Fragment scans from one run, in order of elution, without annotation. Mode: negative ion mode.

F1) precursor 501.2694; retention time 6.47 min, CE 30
Mass	Abund (%)
92.9276	10
102.9565	10
112.0558	3
154.1868	4
170.9438	4
228.9029	7
228.9622	3
260.9328	4
283.2645	43
284.2676	13
285.2704	15
291.0503	3
394.1544	3
501.2749	100

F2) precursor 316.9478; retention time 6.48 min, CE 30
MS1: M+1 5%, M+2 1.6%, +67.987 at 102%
Mass	Abund (%)
112.9855	100

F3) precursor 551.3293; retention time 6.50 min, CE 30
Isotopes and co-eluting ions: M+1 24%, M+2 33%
Mass	Abund (%)
85.9093	13
112.9853	16
118.0169	11
142.8931	10
204.7628	10
277.1229	100
347.2212	18
393.2309	13
393.3369	11
401.0033	13
408.3716	13

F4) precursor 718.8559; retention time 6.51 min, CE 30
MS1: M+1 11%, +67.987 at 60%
Mass	Abund (%)
100.9910	10
142.9988	11
148.8078	13
148.8149	25
148.8223	24
148.8299	55
148.8385	37
148.8457	28
148.8532	24
148.8607	15
174.9565	55
206.0683	10
242.9438	100
310.9316	19
351.9814	11
426.1772	13
427.0125	11
491.2607	13

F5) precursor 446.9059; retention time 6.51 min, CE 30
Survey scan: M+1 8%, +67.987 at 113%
Mass	Abund (%)
146.9609	5
174.9560	100
242.9438	10

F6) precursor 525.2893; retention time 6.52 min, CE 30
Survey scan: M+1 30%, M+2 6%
Mass	Abund (%)
79.9570	4
112.9853	2
174.9556	3
182.1072	2
184.8772	2
309.2799	47
376.4272	2
409.3114	2
409.3409	3
445.3322	3
525.2892	100

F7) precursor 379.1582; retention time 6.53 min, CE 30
Mass	Abund (%)
99.9256	8
100.9333	5
116.9284	18
146.9612	25
174.9560	100
379.1600	4

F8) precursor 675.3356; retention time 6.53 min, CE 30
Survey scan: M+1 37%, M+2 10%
Mass	Abund (%)
100.9335	100
117.8966	8
158.9753	63
305.9028	10
323.8441	11
331.2676	12
406.2809	11
601.7791	11

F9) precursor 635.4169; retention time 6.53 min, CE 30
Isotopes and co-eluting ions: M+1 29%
Mass	Abund (%)
96.9495	20
148.8132	29
148.8191	44
148.8247	37
148.8304	100
148.8375	44
148.8430	49
148.8487	43
158.1609	22
158.9786	33
169.0164	20
215.9198	23
287.7814	22
310.2299	21
461.5101	22
465.2377	20
588.4858	22

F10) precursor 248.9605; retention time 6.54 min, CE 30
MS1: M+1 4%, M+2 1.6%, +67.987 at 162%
Mass	Abund (%)
112.9855	100
173.4850	15
173.4942	5

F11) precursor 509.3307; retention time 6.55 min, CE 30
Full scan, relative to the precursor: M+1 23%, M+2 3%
Mass	Abund (%)
96.9599	4
126.0337	2
174.9557	6
304.9135	6
387.9691	2
409.2453	3
509.3308	100

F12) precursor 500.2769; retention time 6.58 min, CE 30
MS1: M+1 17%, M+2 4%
Mass	Abund (%)
79.9571	3
83.9000	2
203.8482	2
283.2648	20
284.2678	39
286.1197	2
304.9865	2
409.1158	2
500.2769	100

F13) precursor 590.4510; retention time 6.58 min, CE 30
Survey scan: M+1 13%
Mass	Abund (%)
91.0979	7
110.9523	9
112.9853	23
210.0573	7
233.7338	7
245.1633	7
279.1182	8
384.9272	7
406.4670	6
406.4995	8
441.8302	8
493.7831	8
572.4402	20
590.4507	100

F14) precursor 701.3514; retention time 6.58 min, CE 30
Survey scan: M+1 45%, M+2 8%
Mass	Abund (%)
100.9335	100
158.9755	58

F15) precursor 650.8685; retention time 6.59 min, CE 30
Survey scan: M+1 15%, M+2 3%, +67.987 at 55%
Mass	Abund (%)
106.1248	6
157.1681	7
174.9561	85
242.9435	100
263.7926	6
310.9321	17
315.9595	7
344.2379	7
443.7598	7

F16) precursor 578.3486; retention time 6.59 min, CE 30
Mass	Abund (%)
146.0820	14
225.9027	13
277.1226	100
278.1263	74
297.7907	16

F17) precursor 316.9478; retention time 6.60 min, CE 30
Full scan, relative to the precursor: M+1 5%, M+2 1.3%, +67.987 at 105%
Mass	Abund (%)
112.9854	100

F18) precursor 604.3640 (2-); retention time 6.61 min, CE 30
Mass	Abund (%)
75.1712	28
97.7999	31
107.9568	28
124.6378	25
127.6169	24
132.1220	27
146.5060	28
159.0606	23
165.2779	25
173.4834	100
173.4930	77
211.9806	27
236.7939	26
270.4122	31
348.6589	26
393.0271	27
1069.5708	27

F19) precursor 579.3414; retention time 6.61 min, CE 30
Mass	Abund (%)
102.9567	100
112.9855	42
146.0821	10
170.9439	29
238.9318	59
277.1228	94
278.1261	9
306.9180	12
323.0685	8
405.9946	9

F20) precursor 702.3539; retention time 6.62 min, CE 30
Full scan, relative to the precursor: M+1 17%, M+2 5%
Mass	Abund (%)
86.0038	5
100.9335	100
101.9337	24
101.9369	4
112.9852	5
119.1308	4
140.9661	5
158.9755	41
159.9756	17
242.7741	5
269.1528	5
304.7553	5
355.0090	5
413.1119	6
666.1867	6

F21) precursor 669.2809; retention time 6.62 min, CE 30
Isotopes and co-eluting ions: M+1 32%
Mass	Abund (%)
126.9050	100

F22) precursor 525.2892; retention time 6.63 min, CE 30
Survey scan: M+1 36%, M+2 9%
Mass	Abund (%)
79.9571	5
94.0205	3
190.0017	3
309.2801	61
370.9780	4
477.7436	4
525.2896	100

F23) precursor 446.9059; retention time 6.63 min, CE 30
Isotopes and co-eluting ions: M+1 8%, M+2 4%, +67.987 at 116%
Mass	Abund (%)
146.9608	6
174.9560	100
242.9435	11

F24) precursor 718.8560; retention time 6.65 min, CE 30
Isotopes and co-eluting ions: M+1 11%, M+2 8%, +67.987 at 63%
Mass	Abund (%)
174.9296	9
174.9559	49
194.2025	10
202.1380	9
242.9437	100
307.8266	10
310.9313	10
345.7512	11
423.8846	10
555.7418	10
629.2442	11
652.7687	11

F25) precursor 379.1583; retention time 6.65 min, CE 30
Mass	Abund (%)
116.9281	9
146.9612	18
174.9560	100
311.1698	4

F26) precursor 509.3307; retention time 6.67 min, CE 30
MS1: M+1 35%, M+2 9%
Mass	Abund (%)
96.9596	5
133.0144	5
148.1350	5
174.9557	12
244.9358	5
251.1270	5
259.7817	5
304.9140	6
312.2983	6
509.3314	100

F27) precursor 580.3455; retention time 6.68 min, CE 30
Mass	Abund (%)
94.0772	18
102.9569	20
124.8378	16
148.8112	31
148.8186	58
148.8264	51
148.8349	100
148.8427	57
148.8504	43
148.8579	28
148.8880	27
277.1225	61
278.1268	35
321.8779	22
440.2090	19
445.9613	20
475.4992	21
549.5623	20

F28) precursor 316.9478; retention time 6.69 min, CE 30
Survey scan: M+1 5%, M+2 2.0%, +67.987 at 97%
Mass	Abund (%)
112.9854	100

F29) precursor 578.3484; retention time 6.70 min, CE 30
Mass	Abund (%)
141.9197	19
277.1229	100
278.1254	41
309.0227	20
386.7840	23
473.0226	25
510.3364	27
548.6706	24

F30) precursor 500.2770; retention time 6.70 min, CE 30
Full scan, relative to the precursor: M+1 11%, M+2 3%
Mass	Abund (%)
76.9460	2
79.9570	3
117.1518	2
283.2642	19
284.2678	46
375.0051	2
420.3185	3
500.2774	100

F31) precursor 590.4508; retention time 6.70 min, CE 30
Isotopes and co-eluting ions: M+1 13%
Mass	Abund (%)
105.1410	7
112.9853	15
115.8934	6
124.0050	6
176.0107	6
185.8681	7
280.1208	7
344.8014	6
406.3175	7
525.7198	6
572.4408	20
590.4504	100

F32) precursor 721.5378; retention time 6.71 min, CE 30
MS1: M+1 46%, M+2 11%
Mass	Abund (%)
76.9377	8
127.0510	31
145.0616	18
148.8118	12
148.8177	10
148.8235	11
148.8290	24
148.8362	29
148.8418	17
148.8476	13
148.8535	11
252.2909	8
441.2956	8
457.9937	10
508.7607	9
703.5306	10
721.5362	100

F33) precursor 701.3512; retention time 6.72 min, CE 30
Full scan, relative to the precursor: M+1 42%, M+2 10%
Mass	Abund (%)
100.9335	100
158.9753	55

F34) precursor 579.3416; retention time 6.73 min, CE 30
Mass	Abund (%)
93.8737	7
98.9888	7
102.9567	100
112.9853	32
170.9436	21
211.8281	8
238.9315	51
240.9895	7
248.9621	9
277.1226	70
315.6658	8
320.6524	8
384.4154	8
407.4037	8
465.3057	10
542.1892	8

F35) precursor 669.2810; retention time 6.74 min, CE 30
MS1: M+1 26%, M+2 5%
Mass	Abund (%)
126.9050	43
465.3045	100
533.2914	6

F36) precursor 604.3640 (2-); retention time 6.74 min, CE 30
Mass	Abund (%)
80.0768	15
85.8946	14
96.5210	14
103.2623	15
106.1579	17
173.4874	100
194.0499	16
266.4662	16
482.0992	20
703.9370	18
730.5467	17
768.7988	16
930.0971	19

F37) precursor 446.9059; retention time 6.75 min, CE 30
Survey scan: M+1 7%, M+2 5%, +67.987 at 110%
Mass	Abund (%)
146.9611	5
174.9560	100
242.9438	9

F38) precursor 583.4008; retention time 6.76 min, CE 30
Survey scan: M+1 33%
Mass	Abund (%)
127.0659	3
174.9560	36
242.9435	25
286.0848	40
406.7692	3
419.3544	5
431.4172	3
465.3036	3
583.4010	100

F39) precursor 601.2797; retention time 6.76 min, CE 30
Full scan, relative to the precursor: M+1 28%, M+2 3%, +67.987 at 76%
Mass	Abund (%)
465.3045	100
533.2926	5

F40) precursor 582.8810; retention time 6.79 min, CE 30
Mass	Abund (%)
104.0749	4
130.0558	4
174.9560	100
242.9437	67
315.2142	5
561.1867	6

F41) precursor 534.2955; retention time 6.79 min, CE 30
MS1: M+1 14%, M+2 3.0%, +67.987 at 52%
Mass	Abund (%)
96.9598	5
466.3079	100

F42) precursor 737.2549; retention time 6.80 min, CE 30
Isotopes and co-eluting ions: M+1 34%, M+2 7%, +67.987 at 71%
Mass	Abund (%)
112.9850	5
465.3044	100
533.2911	16

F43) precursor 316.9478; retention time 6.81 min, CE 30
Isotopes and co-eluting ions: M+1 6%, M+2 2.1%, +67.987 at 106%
Mass	Abund (%)
112.9855	100

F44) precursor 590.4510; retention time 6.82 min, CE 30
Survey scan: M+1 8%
Mass	Abund (%)
83.0451	6
112.9854	12
148.8308	6
218.8950	7
412.9209	8
572.4423	12
577.3897	7
590.4510	100

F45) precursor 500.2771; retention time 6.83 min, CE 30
Mass	Abund (%)
207.0096	6
271.1050	5
283.2650	30
284.2678	40
311.2957	34
390.1969	6
407.1888	6
417.9585	7
478.9417	7
489.9663	7
500.2771	100

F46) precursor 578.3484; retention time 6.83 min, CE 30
Mass	Abund (%)
90.0654	30
92.0443	30
137.8683	29
179.8188	31
198.1880	30
268.0336	33
277.1222	100
278.1261	52
473.1481	37
531.7559	32

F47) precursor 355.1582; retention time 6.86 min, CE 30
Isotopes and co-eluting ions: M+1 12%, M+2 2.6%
Mass	Abund (%)
84.9386	20
99.9257	9
100.9335	24
116.9284	100
293.1581	9
311.1684	24
355.1583	50

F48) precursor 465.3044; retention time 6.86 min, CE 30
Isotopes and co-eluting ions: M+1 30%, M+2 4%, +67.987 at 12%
Mass	Abund (%)
96.9600	15
465.3045	100

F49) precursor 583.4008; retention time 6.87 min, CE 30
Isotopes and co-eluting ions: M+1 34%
Mass	Abund (%)
127.8260	2
174.9560	15
242.9439	11
286.0849	33
419.3528	4
565.3896	2
583.4008	100

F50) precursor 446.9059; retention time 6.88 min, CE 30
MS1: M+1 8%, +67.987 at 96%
Mass	Abund (%)
174.9560	100
242.9441	9

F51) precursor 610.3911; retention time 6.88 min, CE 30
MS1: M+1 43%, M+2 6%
Mass	Abund (%)
116.9283	12
311.1689	11
355.1584	100

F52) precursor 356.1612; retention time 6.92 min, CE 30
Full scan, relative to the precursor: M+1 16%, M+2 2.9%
Mass	Abund (%)
84.9386	18
85.9386	9
99.9258	50
100.9259	10
100.9336	16
101.9337	19
116.9284	100
117.9286	48
164.0891	5
225.8333	5
245.0655	6
268.9855	5
294.1615	10
312.1714	31
356.1609	79

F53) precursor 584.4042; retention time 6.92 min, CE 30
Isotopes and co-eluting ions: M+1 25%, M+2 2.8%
Mass	Abund (%)
97.9273	2
139.1582	2
148.8098	4
148.8184	5
148.8264	7
148.8354	10
148.8439	6
148.8522	4
148.8916	2
155.9821	2
268.8852	2
286.0850	19
287.0883	14
420.3564	4
423.3665	3
452.9174	2
502.1318	2
516.4177	2
584.4042	100

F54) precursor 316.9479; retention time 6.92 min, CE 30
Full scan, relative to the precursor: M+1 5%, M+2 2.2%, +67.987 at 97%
Mass	Abund (%)
112.9854	100

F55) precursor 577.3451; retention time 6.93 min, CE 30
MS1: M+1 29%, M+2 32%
Mass	Abund (%)
86.1130	9
87.0897	10
99.0447	10
277.1228	100
288.1394	11
515.4134	12
536.7150	11

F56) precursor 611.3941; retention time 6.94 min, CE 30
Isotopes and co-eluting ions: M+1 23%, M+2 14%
Mass	Abund (%)
116.9282	14
117.9282	5
312.1705	5
355.1581	60
356.1603	100
432.1255	5
458.0982	4

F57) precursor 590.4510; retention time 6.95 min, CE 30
Mass	Abund (%)
112.9854	24
220.7599	9
247.3000	9
248.2164	11
259.7826	10
296.2310	12
409.6698	10
458.2430	11
512.6906	9
556.8994	10
572.4408	25
590.4512	100

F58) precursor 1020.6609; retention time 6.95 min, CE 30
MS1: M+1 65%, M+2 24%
Mass	Abund (%)
81.0464	18
144.1521	18
148.8192	39
148.8308	100
404.8045	20
923.4547	26
1020.6603	23

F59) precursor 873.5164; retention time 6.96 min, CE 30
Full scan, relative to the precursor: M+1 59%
Mass	Abund (%)
112.9854	7
257.1548	100
307.1578	4
355.1767	19
465.3049	18
533.2905	17
615.3538	77
873.5162	25

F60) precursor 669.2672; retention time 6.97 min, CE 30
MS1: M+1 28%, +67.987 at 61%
Mass	Abund (%)
126.9052	13
211.0043	5
241.7321	4
350.8554	4
465.3044	100
533.2949	7

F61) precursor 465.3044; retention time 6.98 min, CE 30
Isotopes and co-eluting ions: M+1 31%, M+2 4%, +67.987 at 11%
Mass	Abund (%)
96.9600	16
465.3044	100

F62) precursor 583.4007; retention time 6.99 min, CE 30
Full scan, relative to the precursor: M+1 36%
Mass	Abund (%)
90.0862	2
101.1249	2
174.9560	23
195.7939	2
236.0500	2
242.9435	18
286.0845	42
419.3537	5
583.4005	100

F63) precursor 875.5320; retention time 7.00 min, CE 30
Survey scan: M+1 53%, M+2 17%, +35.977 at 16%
Mass	Abund (%)
205.1595	7
237.1133	14
277.1809	14
307.1551	12
349.1655	7
355.1764	21
389.2336	5
397.1866	18
409.1868	4
567.3331	27
615.3541	100
657.3650	21
669.3645	7
875.5316	89

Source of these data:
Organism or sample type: Helicoverpa armigera
MS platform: Thermo Fusion Tribrid Orbitrap
Preparation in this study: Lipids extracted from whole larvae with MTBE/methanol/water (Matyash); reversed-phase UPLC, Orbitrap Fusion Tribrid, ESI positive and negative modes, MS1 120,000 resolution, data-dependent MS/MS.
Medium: artificial diet
Method: negative mode
Material: whole larvae
Time: mid response (12-24 h)
Treatment: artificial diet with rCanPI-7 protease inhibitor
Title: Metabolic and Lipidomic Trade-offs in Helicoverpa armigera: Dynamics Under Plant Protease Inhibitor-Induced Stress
